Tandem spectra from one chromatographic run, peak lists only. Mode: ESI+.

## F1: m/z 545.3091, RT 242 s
m/z & norm. int. \\
117.0905 & 143 \\
133.0860 & 126 \\
199.0939 & 120 \\
265.1942 & 111 \\
271.1507 & 161 \\
297.1509 & 178 \\
298.1658 & 193 \\
405.2015 & 146 \\
406.2152 & 199 \\
421.2322 & 298 \\
422.2469 & 184 \\
542.3189 & 140 \\
543.3380 & 126 \\
545.3090 & 999 \\

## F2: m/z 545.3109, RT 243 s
m/z & norm. int. \\
89.0608 & 243 \\
126.0207 & 166 \\
271.1531 & 286 \\
297.1617 & 270 \\
298.1672 & 326 \\
406.2069 & 176 \\
421.2351 & 430 \\
422.2495 & 300 \\
423.2382 & 156 \\
438.2422 & 133 \\
494.0013 & 170 \\
533.2583 & 130 \\
543.2980 & 137 \\
545.3134 & 999 \\

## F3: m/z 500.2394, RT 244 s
m/z & norm. int. \\
89.0594 & 175 \\
133.0846 & 127 \\
138.0557 & 74 \\
138.0907 & 72 \\
166.0822 & 62 \\
199.1256 & 72 \\
221.1395 & 85 \\
327.1316 & 60 \\
345.1465 & 893 \\
346.1505 & 130 \\
363.1570 & 999 \\
364.1557 & 174 \\
465.2796 & 63 \\
500.2352 & 205 \\

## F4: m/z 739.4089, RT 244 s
m/z & norm. int. \\
188.1061 & 93 \\
231.8284 & 83 \\
243.1464 & 102 \\
265.1566 & 81 \\
272.1493 & 73 \\
334.1349 & 77 \\
375.0165 & 89 \\
430.1422 & 79 \\
537.8322 & 79 \\
613.2473 & 75 \\
729.6451 & 81 \\
737.3580 & 81 \\
737.4298 & 91 \\
739.4119 & 999 \\

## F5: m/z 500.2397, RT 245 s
m/z & norm. int. \\
89.0598 & 204 \\
102.0683 & 122 \\
124.0811 & 103 \\
133.0848 & 220 \\
166.0891 & 89 \\
177.1101 & 278 \\
199.1227 & 109 \\
221.1395 & 85 \\
345.1432 & 966 \\
346.1474 & 265 \\
363.1547 & 999 \\
364.1583 & 95 \\
467.2032 & 78 \\
500.2397 & 216 \\

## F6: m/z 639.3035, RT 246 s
m/z & norm. int. \\
213.1020 & 157 \\
301.1523 & 736 \\
302.1588 & 190 \\
328.1387 & 153 \\
329.1404 & 113 \\
355.1712 & 115 \\
429.1634 & 726 \\
430.1671 & 128 \\
431.1842 & 259 \\
433.1868 & 101 \\
469.2167 & 119 \\
516.2278 & 122 \\
621.2844 & 157 \\
639.3010 & 999 \\

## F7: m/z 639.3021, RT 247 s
m/z & norm. int. \\
180.1032 & 156 \\
283.1389 & 116 \\
301.1547 & 362 \\
302.1558 & 246 \\
328.1408 & 197 \\
329.1439 & 175 \\
395.1633 & 101 \\
401.1719 & 121 \\
413.1660 & 104 \\
429.1661 & 328 \\
430.1707 & 195 \\
431.1756 & 281 \\
432.1888 & 185 \\
639.3018 & 999 \\

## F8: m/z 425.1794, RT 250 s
m/z & norm. int. \\
80.0559 & 70 \\
81.9947 & 74 \\
117.0909 & 134 \\
152.0971 & 74 \\
166.0878 & 68 \\
199.1499 & 122 \\
232.1288 & 92 \\
304.1698 & 72 \\
306.1362 & 78 \\
365.1596 & 156 \\
370.2187 & 70 \\
423.2360 & 84 \\
423.2892 & 110 \\
425.1804 & 999 \\

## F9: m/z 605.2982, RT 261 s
m/z & norm. int. \\
89.0618 & 106 \\
133.0879 & 101 \\
180.0995 & 108 \\
273.1588 & 108 \\
299.1402 & 484 \\
300.1411 & 88 \\
301.1530 & 999 \\
303.1679 & 100 \\
452.2190 & 164 \\
480.2130 & 547 \\
481.2212 & 133 \\
587.2830 & 422 \\
588.2880 & 123 \\
605.3029 & 111 \\

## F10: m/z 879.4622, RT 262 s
m/z & norm. int. \\
343.1629 & 86 \\
375.1947 & 74 \\
434.2072 & 175 \\
448.2272 & 117 \\
463.2532 & 62 \\
506.2296 & 154 \\
507.2323 & 277 \\
508.2403 & 289 \\
509.2481 & 130 \\
631.3134 & 591 \\
632.3161 & 343 \\
633.3281 & 244 \\
877.4539 & 128 \\
879.4642 & 999 \\

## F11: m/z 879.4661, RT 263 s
m/z & norm. int. \\
343.1587 & 73 \\
390.2160 & 78 \\
434.2148 & 94 \\
448.2206 & 82 \\
506.2240 & 74 \\
507.2341 & 214 \\
508.2346 & 127 \\
509.2350 & 62 \\
629.3063 & 62 \\
631.3091 & 561 \\
632.3198 & 206 \\
633.3277 & 114 \\
877.4497 & 135 \\
879.4705 & 999 \\

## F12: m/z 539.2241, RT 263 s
m/z & norm. int. \\
133.0843 & 87 \\
166.0901 & 76 \\
174.0898 & 72 \\
259.1230 & 74 \\
301.1611 & 95 \\
306.2256 & 85 \\
396.1165 & 115 \\
397.0623 & 91 \\
459.2324 & 127 \\
479.1992 & 170 \\
480.2100 & 81 \\
522.2387 & 100 \\
536.3142 & 95 \\
539.2278 & 999 \\

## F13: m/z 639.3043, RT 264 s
m/z & norm. int. \\
124.0817 & 88 \\
209.1257 & 126 \\
241.1332 & 96 \\
284.1444 & 118 \\
301.1545 & 781 \\
302.1543 & 171 \\
328.1437 & 152 \\
329.1423 & 126 \\
413.1646 & 129 \\
429.1661 & 397 \\
431.1779 & 322 \\
432.1782 & 191 \\
516.2366 & 159 \\
639.3005 & 999 \\

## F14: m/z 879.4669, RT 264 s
m/z & norm. int. \\
343.1635 & 90 \\
375.2008 & 81 \\
434.2113 & 114 \\
435.2091 & 66 \\
448.2347 & 103 \\
449.2200 & 67 \\
506.2285 & 80 \\
507.2334 & 365 \\
508.2392 & 307 \\
631.3139 & 863 \\
632.3129 & 275 \\
633.3243 & 224 \\
877.4530 & 105 \\
879.4662 & 999 \\

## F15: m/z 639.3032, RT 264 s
m/z & norm. int. \\
177.1104 & 104 \\
199.1201 & 77 \\
273.1624 & 73 \\
301.1548 & 371 \\
302.1618 & 105 \\
328.1431 & 135 \\
329.1369 & 49 \\
401.1697 & 57 \\
413.1707 & 107 \\
429.1675 & 388 \\
430.1709 & 48 \\
431.1758 & 302 \\
516.2307 & 119 \\
639.3026 & 999 \\

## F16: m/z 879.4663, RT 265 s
m/z & norm. int. \\
164.0694 & 62 \\
390.2135 & 112 \\
434.2108 & 128 \\
448.2256 & 54 \\
506.2320 & 151 \\
507.2346 & 218 \\
508.2444 & 190 \\
509.2667 & 67 \\
631.3143 & 678 \\
632.3139 & 248 \\
633.3265 & 147 \\
755.3781 & 65 \\
877.4546 & 56 \\
879.4638 & 999 \\

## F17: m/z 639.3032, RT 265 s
m/z & norm. int. \\
220.0987 & 119 \\
257.1306 & 104 \\
273.1590 & 125 \\
287.1476 & 94 \\
301.1577 & 741 \\
302.1572 & 154 \\
328.1454 & 88 \\
329.1468 & 167 \\
354.1574 & 129 \\
429.1626 & 458 \\
430.1731 & 120 \\
431.1799 & 361 \\
432.1790 & 122 \\
639.3062 & 999 \\

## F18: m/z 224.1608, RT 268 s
m/z & norm. int. \\
93.0710 & 73 \\
107.0808 & 81 \\
118.0756 & 94 \\
171.0647 & 91 \\
182.1517 & 63 \\
182.9613 & 68 \\
192.0892 & 73 \\
206.1885 & 76 \\
219.0184 & 46 \\
224.1609 & 999 \\

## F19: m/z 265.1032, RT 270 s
m/z & norm. int. \\
87.0462 & 98 \\
107.0831 & 47 \\
122.0812 & 104 \\
123.0778 & 57 \\
133.1056 & 60 \\
155.0849 & 51 \\
173.1532 & 64 \\
215.2195 & 129 \\
215.2693 & 57 \\
239.1748 & 71 \\
247.0845 & 47 \\
247.1302 & 51 \\
263.2367 & 55 \\
265.1023 & 999 \\

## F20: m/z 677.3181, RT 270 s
m/z & norm. int. \\
192.0998 & 261 \\
193.1027 & 138 \\
204.1026 & 286 \\
220.1041 & 157 \\
255.1501 & 136 \\
301.1532 & 690 \\
302.1596 & 230 \\
315.1700 & 585 \\
327.1688 & 337 \\
343.1671 & 130 \\
387.1553 & 635 \\
465.2223 & 155 \\
490.2285 & 169 \\
677.3167 & 999 \\

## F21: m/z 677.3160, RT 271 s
m/z & norm. int. \\
124.0739 & 158 \\
133.0925 & 140 \\
192.1025 & 317 \\
204.1004 & 331 \\
255.1534 & 156 \\
287.1443 & 138 \\
299.1404 & 172 \\
301.1509 & 347 \\
315.1681 & 402 \\
327.1710 & 299 \\
387.1574 & 505 \\
388.1506 & 163 \\
465.2291 & 305 \\
677.3185 & 999 \\

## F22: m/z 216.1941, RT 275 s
m/z & norm. int. \\
88.0539 & 22 \\
156.1756 & 70 \\
170.1551 & 30 \\
174.1477 & 28 \\
174.1833 & 505 \\
175.1900 & 89 \\
188.1661 & 68 \\
216.1951 & 999 \\

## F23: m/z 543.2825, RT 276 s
m/z & norm. int. \\
89.0626 & 104 \\
121.1049 & 104 \\
124.0748 & 133 \\
133.0841 & 139 \\
193.1065 & 115 \\
231.1237 & 101 \\
291.1743 & 202 \\
327.6536 & 107 \\
387.0598 & 141 \\
404.1957 & 260 \\
422.1896 & 173 \\
485.2465 & 144 \\
541.2266 & 303 \\
543.2783 & 999 \\

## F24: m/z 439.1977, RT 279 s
m/z & norm. int. \\
119.0901 & 84 \\
132.0840 & 84 \\
149.1008 & 89 \\
259.1359 & 80 \\
281.1980 & 82 \\
292.1329 & 84 \\
319.1517 & 135 \\
337.2164 & 89 \\
377.1693 & 80 \\
379.1704 & 101 \\
405.2543 & 150 \\
414.2712 & 125 \\
421.2191 & 97 \\
439.1951 & 999 \\

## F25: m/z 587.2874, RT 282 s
m/z & norm. int. \\
201.1411 & 59 \\
220.0258 & 68 \\
252.1535 & 52 \\
299.1386 & 594 \\
300.1408 & 143 \\
332.1816 & 49 \\
343.1657 & 116 \\
346.1930 & 47 \\
464.2098 & 50 \\
466.2242 & 68 \\
469.2622 & 56 \\
584.2441 & 103 \\
585.2772 & 143 \\
587.2892 & 999 \\

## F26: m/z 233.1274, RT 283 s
m/z & norm. int. \\
147.0578 & 50 \\
150.0910 & 167 \\
163.0870 & 43 \\
164.1057 & 53 \\
175.0862 & 41 \\
190.0859 & 65 \\
190.1036 & 62 \\
191.1200 & 143 \\
192.1016 & 140 \\
192.1228 & 53 \\
205.0568 & 67 \\
218.1564 & 50 \\
221.9507 & 64 \\
233.1251 & 999 \\

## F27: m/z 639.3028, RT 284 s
m/z & norm. int. \\
229.1366 & 125 \\
257.1309 & 192 \\
301.1514 & 353 \\
302.1550 & 153 \\
304.1383 & 97 \\
329.1466 & 124 \\
355.1711 & 90 \\
371.1660 & 117 \\
413.1779 & 85 \\
429.1620 & 214 \\
431.1837 & 241 \\
432.1866 & 95 \\
516.2256 & 378 \\
639.2985 & 999 \\

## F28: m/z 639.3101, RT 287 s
m/z & norm. int. \\
177.1087 & 160 \\
209.1266 & 198 \\
242.1483 & 136 \\
273.1595 & 178 \\
301.1528 & 641 \\
413.1748 & 134 \\
429.1608 & 420 \\
430.1712 & 335 \\
431.1829 & 404 \\
432.1767 & 227 \\
516.2266 & 430 \\
636.3644 & 139 \\
637.2891 & 152 \\
639.3038 & 999 \\

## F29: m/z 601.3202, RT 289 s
m/z & norm. int. \\
103.0743 & 35 \\
117.0094 & 31 \\
117.0478 & 30 \\
199.0620 & 35 \\
199.1133 & 48 \\
229.1302 & 48 \\
289.1556 & 101 \\
313.2153 & 42 \\
317.1979 & 29 \\
357.1553 & 29 \\
539.2489 & 67 \\
540.2275 & 39 \\
599.2712 & 120 \\
601.3176 & 999 \\

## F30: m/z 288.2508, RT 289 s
m/z & norm. int. \\
90.9750 & 87 \\
106.0753 & 57 \\
137.1345 & 67 \\
145.0652 & 87 \\
151.1524 & 65 \\
160.9211 & 57 \\
183.1195 & 50 \\
230.1102 & 60 \\
242.2473 & 150 \\
243.1023 & 62 \\
244.1906 & 62 \\
245.7452 & 67 \\
277.1042 & 82 \\
288.2541 & 999 \\

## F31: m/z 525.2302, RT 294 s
m/z & norm. int. \\
87.0435 & 126 \\
145.0973 & 148 \\
159.1169 & 100 \\
161.0944 & 126 \\
203.1498 & 119 \\
225.1256 & 117 \\
285.1465 & 95 \\
385.1975 & 114 \\
405.1876 & 250 \\
407.2133 & 160 \\
445.2086 & 92 \\
465.2086 & 122 \\
523.3290 & 190 \\
525.2361 & 999 \\

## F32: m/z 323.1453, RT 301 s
m/z & norm. int. \\
80.0232 & 457 \\
85.0293 & 576 \\
95.0143 & 457 \\
123.1150 & 423 \\
145.0973 & 440 \\
167.0663 & 423 \\
171.1158 & 558 \\
191.1753 & 610 \\
251.1275 & 999 \\
263.1634 & 829 \\
265.1333 & 440 \\
303.2340 & 576 \\
304.2367 & 474 \\
321.1614 & 576 \\

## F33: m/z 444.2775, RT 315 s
m/z & norm. int. \\
83.0499 & 33 \\
124.0084 & 24 \\
132.1005 & 23 \\
164.0381 & 67 \\
168.0320 & 558 \\
169.0330 & 51 \\
263.2072 & 29 \\
280.1762 & 26 \\
344.2257 & 48 \\
376.3761 & 24 \\
407.2760 & 24 \\
425.2985 & 26 \\
425.4033 & 29 \\
444.2757 & 999 \\

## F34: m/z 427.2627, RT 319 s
m/z & norm. int. \\
155.0092 & 42 \\
254.2445 & 115 \\
285.2421 & 999 \\
286.2448 & 192 \\
287.2419 & 42 \\
365.2083 & 98 \\
408.2492 & 103 \\
409.2582 & 56 \\
427.2676 & 65 \\

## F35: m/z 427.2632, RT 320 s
m/z & norm. int. \\
95.0862 & 48 \\
175.1499 & 81 \\
213.1647 & 49 \\
247.1626 & 57 \\
254.2437 & 127 \\
285.2388 & 999 \\
286.2446 & 236 \\
287.2462 & 56 \\
365.1899 & 56 \\
365.2068 & 74 \\
408.2519 & 302 \\
409.2646 & 80 \\
425.2531 & 131 \\
427.2635 & 104 \\

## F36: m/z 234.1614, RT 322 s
m/z & norm. int. \\
83.0866 & 138 \\
97.1001 & 60 \\
99.0796 & 115 \\
100.0727 & 91 \\
114.0920 & 47 \\
119.0222 & 68 \\
125.0961 & 58 \\
135.1165 & 66 \\
163.1452 & 78 \\
181.1564 & 119 \\
192.1134 & 56 \\
198.1833 & 117 \\
200.1058 & 62 \\
234.1609 & 999 \\

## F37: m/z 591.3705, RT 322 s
m/z & norm. int. \\
118.0864 & 96 \\
121.0660 & 78 \\
134.0821 & 78 \\
135.0729 & 96 \\
145.1052 & 106 \\
177.1084 & 78 \\
257.1841 & 86 \\
364.1704 & 86 \\
371.2362 & 119 \\
491.3287 & 86 \\
554.3090 & 108 \\
588.3600 & 93 \\
589.3650 & 197 \\
591.3754 & 999 \\

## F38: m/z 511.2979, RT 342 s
m/z & norm. int. \\
86.0613 & 44 \\
109.1013 & 41 \\
155.0098 & 52 \\
229.1281 & 40 \\
265.2536 & 52 \\
291.0933 & 42 \\
339.2894 & 999 \\
340.2916 & 264 \\
475.2865 & 67 \\
493.2916 & 49 \\
508.2898 & 46 \\
509.2396 & 55 \\
509.2666 & 69 \\

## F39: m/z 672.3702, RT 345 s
m/z & norm. int. \\
89.0601 & 118 \\
133.0795 & 158 \\
145.1063 & 129 \\
162.0770 & 481 \\
177.1132 & 144 \\
221.1428 & 166 \\
339.2913 & 470 \\
429.2245 & 256 \\
609.2880 & 377 \\
609.3279 & 163 \\
669.3106 & 999 \\
669.4058 & 172 \\
670.3118 & 203 \\
672.3713 & 543 \\

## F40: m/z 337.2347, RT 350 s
m/z & norm. int. \\
91.0528 & 43 \\
171.1291 & 90 \\
177.1634 & 95 \\
186.2141 & 45 \\
195.1200 & 126 \\
197.1261 & 69 \\
213.1142 & 67 \\
229.0499 & 62 \\
233.2318 & 76 \\
276.2725 & 50 \\
277.1065 & 48 \\
291.2283 & 43 \\
319.2956 & 74 \\
337.2334 & 999 \\

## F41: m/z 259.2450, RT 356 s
m/z & norm. int. \\
212.2366 & 201 \\
230.2477 & 999 \\
231.2509 & 202 \\
240.2308 & 353 \\
241.2374 & 115 \\
259.2437 & 527 \\

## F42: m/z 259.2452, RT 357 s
m/z & norm. int. \\
212.2355 & 124 \\
230.2472 & 999 \\
231.2530 & 188 \\
240.2321 & 497 \\
241.2330 & 78 \\
259.2461 & 375 \\

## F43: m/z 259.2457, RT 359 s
m/z & norm. int. \\
212.2379 & 108 \\
230.2469 & 999 \\
231.2520 & 161 \\
240.2317 & 557 \\
241.2334 & 61 \\
259.2469 & 268 \\

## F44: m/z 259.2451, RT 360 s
m/z & norm. int. \\
212.2372 & 86 \\
230.2472 & 999 \\
231.2515 & 191 \\
240.2317 & 390 \\
241.2332 & 72 \\
259.2454 & 178 \\

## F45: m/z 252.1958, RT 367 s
m/z & norm. int. \\
93.0712 & 54 \\
95.0760 & 52 \\
108.0816 & 123 \\
120.0808 & 40 \\
128.0590 & 36 \\
140.0713 & 165 \\
168.1432 & 36 \\
206.1851 & 70 \\
217.2016 & 58 \\
229.0574 & 42 \\
239.1137 & 81 \\
252.1929 & 999 \\

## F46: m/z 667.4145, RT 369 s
m/z & norm. int. \\
89.0607 & 553 \\
131.0721 & 136 \\
133.0854 & 593 \\
177.1109 & 421 \\
193.1213 & 124 \\
221.1315 & 127 \\
247.2069 & 186 \\
254.1453 & 137 \\
333.2133 & 144 \\
407.2053 & 194 \\
659.7468 & 183 \\
665.4252 & 287 \\
665.7557 & 206 \\
667.4106 & 999 \\

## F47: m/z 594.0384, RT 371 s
m/z & norm. int. \\
85.1021 & 349 \\
89.0606 & 897 \\
133.0860 & 999 \\
177.1128 & 626 \\
188.1031 & 338 \\
210.1165 & 267 \\
221.1397 & 475 \\
232.1278 & 225 \\
247.2027 & 261 \\
291.2300 & 324 \\
311.2009 & 241 \\
407.2032 & 275 \\
588.3595 & 244 \\
594.0331 & 460 \\

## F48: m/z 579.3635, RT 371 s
m/z & norm. int. \\
85.1027 & 346 \\
87.0448 & 231 \\
89.0609 & 999 \\
133.0855 & 940 \\
166.0902 & 362 \\
177.1110 & 748 \\
199.1247 & 324 \\
221.1389 & 299 \\
232.1277 & 300 \\
247.2056 & 390 \\
407.2034 & 239 \\
573.6848 & 242 \\
577.3758 & 248 \\
579.3593 & 362 \\

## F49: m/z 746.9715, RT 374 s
m/z & norm. int. \\
89.0610 & 306 \\
121.0654 & 82 \\
133.0852 & 392 \\
177.1094 & 150 \\
221.1380 & 86 \\
247.2020 & 141 \\
265.1612 & 93 \\
291.2323 & 108 \\
407.2011 & 100 \\
451.2260 & 79 \\
738.4500 & 92 \\
744.4934 & 320 \\
744.9955 & 289 \\
746.9728 & 999 \\

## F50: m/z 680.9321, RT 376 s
m/z & norm. int. \\
87.0459 & 95 \\
89.0606 & 262 \\
121.0647 & 142 \\
133.0855 & 361 \\
177.1116 & 253 \\
247.2040 & 203 \\
265.1642 & 78 \\
291.2309 & 197 \\
669.9392 & 93 \\
672.4171 & 193 \\
672.9215 & 98 \\
678.4560 & 309 \\
678.9603 & 149 \\
680.9329 & 999 \\

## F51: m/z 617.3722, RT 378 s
m/z & norm. int. \\
89.0597 & 135 \\
133.0867 & 100 \\
177.1117 & 80 \\
245.9355 & 140 \\
246.9179 & 77 \\
287.9450 & 78 \\
331.9515 & 89 \\
393.9691 & 75 \\
475.9925 & 67 \\
540.0032 & 177 \\
606.3760 & 96 \\
614.8970 & 207 \\
615.3946 & 232 \\
617.3714 & 999 \\

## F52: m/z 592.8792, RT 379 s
m/z & norm. int. \\
89.0604 & 625 \\
121.0664 & 160 \\
133.0844 & 352 \\
177.1111 & 384 \\
221.1355 & 189 \\
247.2047 & 177 \\
254.1421 & 237 \\
291.2290 & 179 \\
582.3880 & 158 \\
584.3654 & 196 \\
585.3748 & 152 \\
590.4059 & 183 \\
590.9030 & 202 \\
592.8796 & 999 \\

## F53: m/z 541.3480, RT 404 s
m/z & norm. int. \\
89.0610 & 178 \\
133.0899 & 54 \\
155.1021 & 49 \\
177.1116 & 126 \\
199.1283 & 60 \\
221.1389 & 57 \\
233.1350 & 45 \\
244.1410 & 44 \\
439.7497 & 59 \\
525.2777 & 48 \\
530.3652 & 61 \\
538.2579 & 47 \\
539.3606 & 119 \\
541.3448 & 999 \\

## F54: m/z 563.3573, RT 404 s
m/z & norm. int. \\
85.1043 & 65 \\
89.0597 & 228 \\
133.0865 & 205 \\
177.1126 & 103 \\
289.1685 & 101 \\
308.7299 & 70 \\
315.2942 & 104 \\
552.3691 & 104 \\
553.3627 & 80 \\
560.4016 & 174 \\
560.8750 & 128 \\
561.3730 & 190 \\
561.4116 & 126 \\
563.3610 & 999 \\

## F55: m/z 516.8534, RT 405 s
m/z & norm. int. \\
89.0587 & 999 \\
133.0854 & 727 \\
177.1136 & 451 \\
188.1003 & 523 \\
210.1219 & 416 \\
235.1663 & 272 \\
345.2361 & 264 \\
363.1737 & 236 \\
417.2478 & 276 \\
417.7330 & 224 \\
505.8660 & 284 \\
508.3422 & 523 \\
508.8392 & 368 \\
516.8586 & 827 \\

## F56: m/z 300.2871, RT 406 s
m/z & norm. int. \\
95.0865 & 147 \\
105.0720 & 67 \\
157.1207 & 58 \\
218.1312 & 85 \\
258.2812 & 123 \\
263.1662 & 75 \\
263.2406 & 77 \\
281.2580 & 72 \\
282.2814 & 187 \\
283.1702 & 66 \\
283.2610 & 149 \\
284.2972 & 81 \\
298.2680 & 72 \\
300.2911 & 999 \\

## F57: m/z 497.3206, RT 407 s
m/z & norm. int. \\
89.0599 & 108 \\
133.0843 & 115 \\
177.1103 & 80 \\
199.1273 & 45 \\
210.1202 & 50 \\
221.1351 & 43 \\
254.1430 & 44 \\
276.1556 & 55 \\
375.2489 & 68 \\
395.2264 & 72 \\
435.2687 & 69 \\
486.3369 & 106 \\
495.2925 & 550 \\
497.3217 & 999 \\

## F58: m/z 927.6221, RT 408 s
m/z & norm. int. \\
117.0699 & 29 \\
565.3551 & 30 \\
685.3956 & 56 \\
745.4084 & 29 \\
805.4312 & 41 \\
805.4669 & 33 \\
806.4524 & 29 \\
865.4562 & 89 \\
923.4965 & 63 \\
923.6644 & 66 \\
924.5032 & 72 \\
924.6814 & 35 \\
925.4755 & 374 \\
927.6234 & 999 \\

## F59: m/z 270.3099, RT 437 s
m/z & norm. int. \\
85.1013 & 93 \\
95.0840 & 141 \\
228.2316 & 183 \\
229.2356 & 62 \\
230.1457 & 55 \\
251.1107 & 148 \\
270.3123 & 999 \\

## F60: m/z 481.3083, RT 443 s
m/z & norm. int. \\
97.0997 & 39 \\
104.0608 & 29 \\
115.0780 & 33 \\
133.0822 & 49 \\
177.1152 & 55 \\
210.1160 & 37 \\
283.2636 & 107 \\
351.2540 & 30 \\
373.2166 & 41 \\
379.1981 & 34 \\
470.3271 & 34 \\
477.2141 & 31 \\
479.3312 & 52 \\
481.3073 & 999 \\

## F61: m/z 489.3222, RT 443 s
m/z & norm. int. \\
85.1026 & 29 \\
89.0595 & 80 \\
133.0881 & 119 \\
166.0888 & 59 \\
177.1140 & 33 \\
199.1256 & 22 \\
210.1171 & 28 \\
221.1353 & 47 \\
373.2130 & 59 \\
478.3255 & 71 \\
478.8344 & 57 \\
486.8571 & 37 \\
487.3615 & 39 \\
489.3226 & 999 \\

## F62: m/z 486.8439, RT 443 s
m/z & norm. int. \\
89.0605 & 999 \\
113.1332 & 235 \\
133.0851 & 649 \\
177.1074 & 261 \\
221.1459 & 156 \\
276.1541 & 171 \\
283.2598 & 191 \\
299.2943 & 197 \\
373.2109 & 397 \\
373.7157 & 246 \\
478.3247 & 379 \\
478.8322 & 165 \\
484.3735 & 180 \\
486.8419 & 206 \\

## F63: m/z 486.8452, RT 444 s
m/z & norm. int. \\
89.0574 & 491 \\
90.0644 & 434 \\
122.1052 & 311 \\
133.0879 & 999 \\
166.0893 & 311 \\
171.1053 & 303 \\
177.1102 & 344 \\
232.1336 & 483 \\
271.7131 & 311 \\
319.2611 & 319 \\
362.2351 & 319 \\
373.2117 & 737 \\
478.3298 & 581 \\
485.3431 & 999 \\

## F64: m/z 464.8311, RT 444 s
m/z & norm. int. \\
85.1030 & 266 \\
89.0605 & 999 \\
117.0934 & 330 \\
131.0735 & 218 \\
133.0814 & 707 \\
149.1295 & 197 \\
166.0851 & 430 \\
177.1119 & 468 \\
188.1038 & 292 \\
351.1980 & 680 \\
449.3666 & 234 \\
456.3183 & 893 \\
462.2679 & 202 \\
463.3031 & 260 \\

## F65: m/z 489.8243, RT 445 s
m/z & norm. int. \\
89.0599 & 112 \\
107.0684 & 144 \\
147.0721 & 112 \\
166.0878 & 186 \\
232.1293 & 163 \\
373.2178 & 213 \\
429.3248 & 107 \\
455.3489 & 117 \\
478.3420 & 240 \\
486.8459 & 104 \\
487.3466 & 290 \\
487.8157 & 194 \\
488.3152 & 104 \\
489.8217 & 999 \\

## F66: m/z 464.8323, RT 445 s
m/z & norm. int. \\
80.0542 & 279 \\
89.0608 & 364 \\
117.0901 & 333 \\
177.1111 & 643 \\
188.1017 & 496 \\
201.2532 & 287 \\
259.1818 & 380 \\
293.2221 & 488 \\
333.1832 & 349 \\
351.2010 & 999 \\
351.7028 & 449 \\
382.2823 & 310 \\
449.3716 & 341 \\
456.3225 & 689 \\

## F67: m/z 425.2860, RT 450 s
m/z & norm. int. \\
79.0570 & 57 \\
127.1452 & 59 \\
145.0982 & 39 \\
169.0921 & 42 \\
175.1484 & 55 \\
233.8748 & 39 \\
247.2114 & 45 \\
286.2484 & 45 \\
293.0142 & 37 \\
420.0713 & 45 \\
422.8196 & 47 \\
423.3084 & 69 \\
423.3334 & 87 \\
425.2899 & 999 \\

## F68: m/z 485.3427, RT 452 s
m/z & norm. int. \\
87.0801 & 30 \\
119.0825 & 26 \\
150.0288 & 26 \\
264.0755 & 23 \\
301.2644 & 35 \\
305.0667 & 32 \\
364.3577 & 31 \\
427.3438 & 41 \\
465.3721 & 32 \\
477.2584 & 30 \\
482.2781 & 24 \\
483.3009 & 24 \\
483.3379 & 31 \\
485.3445 & 999 \\

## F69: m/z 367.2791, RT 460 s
m/z & norm. int. \\
81.0685 & 780 \\
95.0658 & 755 \\
97.1034 & 633 \\
99.1174 & 755 \\
109.0974 & 536 \\
111.1097 & 609 \\
121.1006 & 999 \\
125.1364 & 682 \\
135.1173 & 560 \\
171.1380 & 999 \\
177.1635 & 633 \\
201.1665 & 633 \\
287.2733 & 560 \\
324.3333 & 658 \\

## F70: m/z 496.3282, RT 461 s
m/z & norm. int. \\
89.0620 & 118 \\
133.0878 & 153 \\
168.0414 & 101 \\
177.1131 & 92 \\
221.1307 & 92 \\
232.1251 & 92 \\
250.2286 & 107 \\
310.1990 & 86 \\
461.4113 & 89 \\
476.9952 & 107 \\
493.8565 & 89 \\
494.3602 & 216 \\
494.5531 & 95 \\
496.3300 & 999 \\

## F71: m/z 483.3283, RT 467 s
m/z & norm. int. \\
81.0726 & 114 \\
87.0612 & 98 \\
120.0852 & 98 \\
121.0668 & 89 \\
121.1028 & 89 \\
145.0676 & 85 \\
161.1295 & 95 \\
249.2345 & 114 \\
277.2095 & 95 \\
287.0010 & 98 \\
299.1537 & 107 \\
305.2367 & 92 \\
481.3509 & 300 \\
483.3321 & 999 \\

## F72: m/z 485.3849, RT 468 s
m/z & norm. int. \\
111.0813 & 80 \\
153.1647 & 78 \\
219.1308 & 73 \\
229.1885 & 52 \\
263.0463 & 52 \\
328.1780 & 52 \\
393.2155 & 62 \\
423.2469 & 91 \\
440.2549 & 62 \\
456.4680 & 60 \\
483.2719 & 91 \\
483.3251 & 184 \\
483.4052 & 54 \\
485.3869 & 999 \\

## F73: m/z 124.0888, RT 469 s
m/z & norm. int. \\
83.0598 & 19 \\
84.0561 & 22 \\
124.0874 & 999 \\

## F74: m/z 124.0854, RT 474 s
m/z & norm. int. \\
84.0653 & 22 \\
124.0872 & 999 \\

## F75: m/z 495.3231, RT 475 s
m/z & norm. int. \\
83.0881 & 22 \\
89.0613 & 47 \\
98.9846 & 41 \\
123.1174 & 34 \\
131.0696 & 38 \\
133.0856 & 51 \\
166.0973 & 40 \\
208.1278 & 23 \\
272.2087 & 27 \\
311.2948 & 297 \\
312.2956 & 93 \\
313.3018 & 27 \\
493.3608 & 22 \\
495.3223 & 999 \\

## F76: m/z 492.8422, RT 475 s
m/z & norm. int. \\
83.0839 & 152 \\
89.0611 & 461 \\
133.0863 & 201 \\
142.9140 & 429 \\
155.1199 & 100 \\
175.0941 & 96 \\
217.1655 & 120 \\
258.1888 & 108 \\
261.1789 & 136 \\
283.2672 & 132 \\
298.1665 & 124 \\
311.2924 & 999 \\
312.3042 & 221 \\
419.3372 & 140 \\

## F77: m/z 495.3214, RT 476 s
m/z & norm. int. \\
87.0463 & 40 \\
121.0953 & 40 \\
124.0790 & 40 \\
133.0824 & 39 \\
134.0856 & 40 \\
177.1128 & 90 \\
177.1610 & 40 \\
198.0832 & 63 \\
268.1776 & 40 \\
311.2914 & 136 \\
312.2891 & 64 \\
351.2640 & 51 \\
450.1625 & 42 \\
495.3221 & 999 \\

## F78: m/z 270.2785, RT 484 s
m/z & norm. int. \\
84.0839 & 66 \\
165.1289 & 50 \\
189.1075 & 54 \\
270.2757 & 999 \\

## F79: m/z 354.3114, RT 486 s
m/z & norm. int. \\
75.0299 & 137 \\
95.0136 & 94 \\
99.0600 & 71 \\
113.0776 & 86 \\
240.2696 & 94 \\
297.2417 & 71 \\
308.7982 & 66 \\
313.2940 & 303 \\
330.8844 & 106 \\
331.2172 & 94 \\
331.3010 & 999 \\
333.0886 & 80 \\
337.2279 & 103 \\
338.3463 & 111 \\

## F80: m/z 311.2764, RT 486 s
m/z & norm. int. \\
82.0737 & 733 \\
109.0995 & 755 \\
116.1060 & 510 \\
215.8802 & 466 \\
270.2647 & 999 \\
291.3158 & 400 \\
294.1786 & 488 \\
309.1326 & 444 \\
309.3183 & 776 \\

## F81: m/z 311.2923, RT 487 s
m/z & norm. int. \\
109.1022 & 22 \\
128.0624 & 30 \\
130.1238 & 42 \\
137.1281 & 40 \\
141.0925 & 28 \\
157.0972 & 22 \\
195.0148 & 24 \\
249.1824 & 20 \\
270.2755 & 48 \\
277.2146 & 31 \\
309.1367 & 31 \\
309.3107 & 90 \\
311.2963 & 999 \\

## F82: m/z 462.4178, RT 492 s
m/z & norm. int. \\
81.0691 & 48 \\
89.0628 & 66 \\
99.0443 & 41 \\
147.1155 & 41 \\
157.8796 & 57 \\
175.1422 & 48 \\
311.2399 & 41 \\
311.2938 & 999 \\
312.2978 & 232 \\
313.2971 & 84 \\
319.2763 & 63 \\

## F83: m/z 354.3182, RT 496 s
m/z & norm. int. \\
77.0245 & 110 \\
99.0620 & 211 \\
113.0716 & 114 \\
117.0733 & 324 \\
231.1856 & 123 \\
312.3213 & 136 \\
313.2927 & 337 \\
331.3031 & 999 \\
331.7037 & 110 \\
332.3069 & 146 \\
333.3027 & 227 \\
349.3124 & 272 \\
352.3607 & 331 \\
354.3188 & 340 \\

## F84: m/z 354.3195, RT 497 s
m/z & norm. int. \\
85.0476 & 91 \\
95.0145 & 96 \\
97.0328 & 96 \\
117.0732 & 96 \\
131.0905 & 163 \\
147.0831 & 135 \\
313.2823 & 91 \\
331.2590 & 131 \\
331.3014 & 999 \\
332.3063 & 259 \\
349.3256 & 189 \\
350.3174 & 107 \\
352.3502 & 157 \\
354.3185 & 633 \\

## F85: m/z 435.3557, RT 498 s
m/z & norm. int. \\
98.9848 & 999 \\
116.9957 & 158 \\
180.9893 & 52 \\
229.0074 & 42 \\
433.2950 & 68 \\

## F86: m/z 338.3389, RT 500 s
m/z & norm. int. \\
83.0868 & 70 \\
97.1060 & 81 \\
110.0986 & 68 \\
111.1159 & 99 \\
125.0941 & 99 \\
149.1327 & 52 \\
212.2037 & 78 \\
214.1516 & 88 \\
214.8714 & 52 \\
219.2086 & 65 \\
223.2053 & 83 \\
265.2519 & 60 \\
321.3168 & 127 \\
338.3418 & 999 \\

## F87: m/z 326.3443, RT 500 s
m/z & norm. int. \\
82.0735 & 86 \\
88.0762 & 108 \\
106.0772 & 62 \\
173.0927 & 57 \\
177.1195 & 62 \\
307.2926 & 65 \\
324.3200 & 57 \\
326.3401 & 999 \\

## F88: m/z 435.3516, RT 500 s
m/z & norm. int. \\
98.9846 & 999 \\
116.9924 & 104 \\
267.1677 & 44 \\

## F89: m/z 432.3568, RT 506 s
m/z & norm. int. \\
98.9838 & 952 \\
135.0818 & 265 \\
149.0943 & 118 \\
150.0677 & 136 \\
152.0837 & 124 \\
164.0832 & 327 \\
175.0738 & 106 \\
176.0835 & 200 \\
189.0933 & 230 \\
191.1057 & 999 \\
192.1076 & 315 \\
265.0824 & 115 \\
414.3481 & 262 \\
432.3627 & 763 \\

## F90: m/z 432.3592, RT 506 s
m/z & norm. int. \\
98.9845 & 470 \\
137.0583 & 49 \\
151.0740 & 51 \\
152.0813 & 106 \\
164.0831 & 274 \\
165.0873 & 57 \\
189.0900 & 135 \\
190.0948 & 60 \\
191.1072 & 999 \\
192.1119 & 240 \\
203.1017 & 81 \\
325.3117 & 83 \\
414.3463 & 59 \\
432.3550 & 743 \\

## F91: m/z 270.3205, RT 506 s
m/z & norm. int. \\
136.0651 & 999 \\

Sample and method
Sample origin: Homo sapiens
Mass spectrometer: maXis
Study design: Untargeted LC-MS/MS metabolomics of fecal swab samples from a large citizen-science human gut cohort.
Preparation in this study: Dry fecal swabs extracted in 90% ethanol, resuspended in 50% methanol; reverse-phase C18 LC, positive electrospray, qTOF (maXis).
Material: feces
Clinical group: unhealthy (not otherwise specified)
Extract: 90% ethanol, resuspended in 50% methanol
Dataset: AmericanGut3K dataset
